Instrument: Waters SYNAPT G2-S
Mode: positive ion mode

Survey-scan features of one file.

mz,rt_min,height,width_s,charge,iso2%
240.100,2.31,7.6e2,13,-,-
265.154,2.31,7.5e2,17,-,-
243.087,2.31,7.1e2,11,-,-
111.091,2.31,5.8e2,14,-,-
158.060,2.31,5.7e2,10,-,-
401.272,2.31,4.8e2,11,-,-
205.135,2.31,4.1e2,10,-,-
151.111,2.31,4.1e2,13,-,-
296.159,2.31,4.0e2,6,-,-
192.102,2.32,1.6e3,11,-,-
204.068,2.32,1.5e3,23,-,-
148.112,2.32,1.4e3,7,-,-
282.132,2.32,1.4e3,8,-,-
206.044,2.32,1.3e3,10,-,-
314.090,2.32,1.3e3,13,-,-
134.096,2.32,1.3e3,11,-,-
135.080,2.32,1.2e3,19,1,-
186.058,2.32,1.2e3,29,-,-
182.048,2.32,1.1e3,8,-,-
127.086,2.32,1.1e3,6,-,-
299.160,2.32,1.0e3,17,-,-
330.227,2.32,9.6e2,17,-,-
179.070,2.32,8.8e2,16,-,-
402.283,2.32,8.5e2,9,-,-
190.144,2.32,6.9e2,14,-,-
246.169,2.32,6.6e2,14,-,-
126.091,2.32,6.6e2,9,-,-
416.262,2.32,6.6e2,11,-,-
439.191,2.32,5.8e2,7,-,-
223.143,2.32,5.7e2,10,-,-
283.109,2.32,5.7e2,6,-,-
401.172,2.32,5.5e2,12,-,-
231.112,2.32,5.1e2,37,-,-
210.074,2.32,4.8e2,6,-,-
284.108,2.32,4.7e2,6,-,-
255.074,2.32,4.7e2,4,-,-
300.179,2.32,4.6e2,9,-,-
383.162,2.32,4.4e2,25,-,-
335.100,2.32,4.4e2,12,-,-
415.101,2.32,4.3e2,8,-,-
